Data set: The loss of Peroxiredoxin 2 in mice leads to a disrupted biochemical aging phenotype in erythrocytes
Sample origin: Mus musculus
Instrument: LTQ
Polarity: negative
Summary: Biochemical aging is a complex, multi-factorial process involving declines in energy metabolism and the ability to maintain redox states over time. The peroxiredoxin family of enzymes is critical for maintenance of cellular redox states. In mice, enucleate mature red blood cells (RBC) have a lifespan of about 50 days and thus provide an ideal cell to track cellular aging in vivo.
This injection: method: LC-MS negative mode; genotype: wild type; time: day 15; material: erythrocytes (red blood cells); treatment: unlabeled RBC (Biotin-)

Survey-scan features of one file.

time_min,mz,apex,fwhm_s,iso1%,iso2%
0.69,493.7,2.1e4,4,-,-
0.69,555.8,2.1e4,4,-,-
0.69,459.5,2.1e4,1,-,-
0.69,518.2,2.1e4,6,-,-
0.69,562.6,2.0e4,2,58,-
0.69,638.7,2.0e4,2,64,-
0.69,409.9,2.0e4,5,-,-
0.69,527.1,2.0e4,2,-,-
0.69,490.6,1.9e4,6,-,-
0.69,496.5,1.9e4,2,-,-
0.69,625.9,1.9e4,4,-,-
0.69,467.7,1.9e4,4,-,-
0.69,652.5,1.9e4,4,-,-
0.69,662.1,1.8e4,5,-,-
0.69,432.0,1.8e4,3,-,-
0.69,766.9,1.8e4,3,-,-
0.69,288.9,1.8e4,4,-,-
0.69,673.4,1.8e4,4,-,-
0.69,576.6,1.8e4,5,-,-
0.69,682.7,1.8e4,4,-,-
0.69,584.2,1.7e4,4,-,-
0.69,692.5,1.7e4,3,-,-
0.69,384.7,1.7e4,4,-,-
0.69,621.5,1.6e4,4,-,-
0.69,734.8,1.6e4,5,-,-
0.69,679.5,1.6e4,4,-,-
0.69,131.1,1.5e4,5,-,-
0.69,723.1,1.5e4,2,-,-
0.69,135.1,1.2e5,3,10,15
0.69,212.8,6.9e4,3,-,-
0.69,125.1,5.8e4,4,-,-
0.69,179.1,5.2e4,2,-,-
0.69,173.1,5.0e4,2,-,-
0.69,575.7,3.5e4,4,56,-
0.69,570.5,3.1e4,3,-,-
0.69,469.7,3.1e4,5,38,-
0.69,432.9,3.1e4,4,-,-
0.69,472.7,2.7e4,2,-,-
0.69,106.4,2.7e4,5,-,-
0.69,510.5,2.6e4,5,-,-
0.69,327.9,2.6e4,2,-,-
0.69,670.5,2.5e4,4,-,-
0.69,189.1,2.4e4,2,-,-
0.69,559.6,2.4e4,3,-,-
0.69,651.0,2.3e4,2,-,-
0.69,678.1,2.3e4,4,-,-
0.69,550.2,2.3e4,4,-,-
0.69,272.9,2.3e4,3,-,-
0.69,721.7,2.2e4,3,-,-
0.69,619.4,2.2e4,3,-,-
0.69,485.5,2.1e4,2,-,-
0.69,127.1,2.1e4,4,-,-
0.69,455.9,2.1e4,4,-,-
0.69,655.4,2.0e4,4,-,-
0.69,691.3,1.9e4,5,-,-
0.69,535.6,1.9e4,3,-,-
0.69,569.7,1.8e4,2,-,-
0.69,623.0,1.8e4,3,-,-
0.69,740.7,1.8e4,4,-,-
0.69,700.5,1.7e4,4,-,-
0.69,708.4,1.7e4,6,-,-
0.69,627.6,1.7e4,4,-,-
0.69,531.6,1.7e4,3,-,-
0.69,712.8,1.6e4,4,-,-
0.69,584.8,1.5e4,4,-,-
0.69,699.3,1.5e4,3,-,-
0.69,805.1,1.5e4,3,73,-
0.70,150.9,3.6e5,2,5,-
0.70,276.1,5.6e4,2,-,-
0.70,308.0,4.1e4,5,-,-
0.70,778.6,3.2e4,2,-,-
0.70,244.2,3.2e4,2,-,-
0.70,391.8,2.8e4,4,-,-
0.70,475.7,2.7e4,4,-,-
0.70,594.2,2.7e4,5,-,-
0.70,577.9,2.7e4,4,-,-
0.70,602.9,2.5e4,3,-,-
0.70,228.2,2.5e4,4,-,-
0.70,696.2,2.4e4,2,48,-
0.70,122.1,2.4e4,2,-,-
0.70,672.3,2.4e4,5,-,-
0.70,659.5,2.2e4,4,-,-
0.70,640.7,2.1e4,4,-,-
0.70,277.1,2.1e4,2,-,-
0.70,494.7,2.1e4,5,-,-
0.70,105.2,2.1e4,245,-,-
0.70,147.1,2.0e4,5,-,-
0.70,431.6,2.0e4,3,-,-
0.70,699.9,2.0e4,3,-,-
0.70,678.9,1.9e4,3,69,-
0.70,159.1,1.8e4,5,-,-
0.70,572.0,1.7e4,5,-,-
0.70,770.0,1.6e4,3,-,-
0.70,592.4,1.6e4,5,-,-
0.70,691.6,1.6e4,3,-,-
0.70,761.3,1.6e4,4,-,-
0.70,944.2,1.5e4,4,-,-
0.71,186.1,1.2e6,3,8,4
0.71,185.3,2.5e5,3,-,-
0.71,232.1,1.9e5,3,12,-
0.71,270.0,1.7e5,3,10,-
0.71,373.0,1.2e5,2,15,-
0.71,285.9,1.0e5,4,-,-
0.71,269.1,6.0e4,3,-,-
0.71,369.8,4.7e4,3,31,-
0.71,291.8,4.4e4,3,-,-
0.71,231.1,4.4e4,3,-,-
0.71,124.2,4.3e4,3,-,-
0.71,353.9,3.8e4,3,-,-
0.71,252.0,3.6e4,3,-,-
0.71,372.1,3.3e4,3,-,-
0.71,578.8,2.8e4,3,-,-
0.71,391.2,2.6e4,2,-,-
0.71,183.1,2.2e4,3,-,-
0.71,623.9,2.1e4,2,-,-
0.71,313.9,2.0e4,3,-,-
0.71,375.8,1.9e4,3,-,-
0.71,901.3,1.9e4,3,-,-
0.71,407.8,1.8e4,5,-,-
0.71,635.6,1.8e4,2,-,-
0.71,713.5,1.8e4,4,-,-
0.71,694.4,1.7e4,4,-,-
0.71,667.9,1.7e4,3,-,-
0.71,765.8,1.6e4,4,-,-
0.71,769.0,1.6e4,5,-,-
0.71,824.6,1.6e4,3,-,-
0.71,628.5,1.6e4,5,-,-
0.71,725.5,1.6e4,4,-,-
0.71,835.5,1.5e4,2,-,-
0.71,222.1,8.2e4,3,-,-
0.71,411.0,4.8e4,3,-,-
0.71,395.1,4.6e4,3,-,-
0.71,184.2,3.4e4,3,-,-
0.71,229.9,3.1e4,3,-,-
0.71,224.1,2.7e4,3,-,-
0.71,594.8,2.5e4,5,49,-
0.71,390.8,2.4e4,3,-,-
0.71,260.1,2.4e4,3,-,-
0.71,437.8,2.2e4,5,-,-
0.71,712.2,2.0e4,4,-,-
0.71,394.0,1.9e4,4,-,-
0.71,167.2,1.9e4,3,-,-
0.71,532.8,1.9e4,3,-,-
0.71,817.5,1.9e4,3,-,-
0.71,254.1,1.8e4,3,-,-
0.71,485.9,1.7e4,2,-,-
0.71,512.8,1.7e4,3,-,-
0.72,453.6,5.1e4,4,-,-
0.72,268.0,3.3e4,4,-,-
0.72,590.9,2.9e4,3,42,-
0.72,491.7,2.9e4,4,-,-
0.72,575.3,2.5e4,2,-,-
0.72,616.8,2.4e4,2,-,-
0.72,312.3,2.2e4,3,-,-
0.72,553.7,2.1e4,4,-,-
0.72,385.7,2.1e4,5,-,-
0.72,561.0,1.9e4,3,-,-
0.72,649.8,1.9e4,3,-,-
0.72,733.4,1.8e4,4,-,-
0.72,466.3,1.8e4,4,-,-
0.72,656.3,1.8e4,4,-,-
0.72,620.0,1.8e4,1,-,-
0.72,790.5,1.7e4,4,-,-
0.72,581.8,1.6e4,2,-,-
0.72,617.9,1.6e4,3,-,-
0.72,253.1,1.6e4,3,-,-
0.72,352.9,1.6e4,3,-,-
0.72,739.9,1.5e4,3,-,-
0.73,567.7,1.9e4,5,-,-
0.73,323.9,1.6e4,3,-,-
0.73,128.2,1.5e4,2,-,-
0.76,328.2,4.4e4,2,-,-
0.76,306.1,1.8e5,3,16,-
0.76,130.1,2.3e4,3,-,-
0.77,173.1,4.5e4,4,-,-
0.77,355.1,4.4e4,3,-,-
0.77,150.3,2.2e4,10,-,-
0.78,346.1,3.1e4,3,-,-
0.79,99.2,1.2e5,20,-,-
0.79,207.9,2.1e4,3,-,-
0.82,228.0,1.6e5,3,-,-
0.82,311.9,1.8e4,3,-,-
0.82,457.1,1.7e4,2,22,14
0.83,175.0,1.5e4,2,-,-
0.84,113.1,2.3e4,3,-,-
0.95,263.8,4.8e4,2,16,-
1.09,107.0,1.0e5,133,-,-
1.11,196.9,1.7e4,3,19,-
1.11,151.1,3.6e5,3,7,6
1.11,302.9,1.7e4,2,9,11
1.19,455.0,5.9e4,2,25,12
1.21,135.0,2.5e4,3,-,-
1.28,168.0,7.5e4,3,13,-
1.32,661.8,4.1e5,2,24,6
1.39,218.1,5.1e4,2,15,4
1.41,133.2,8.7e5,2,7,-
1.41,194.8,3.1e4,2,11,-
1.42,178.9,3.6e4,2,11,-
1.49,122.3,1.5e4,5,-,-
1.52,138.1,4.8e4,2,14,-
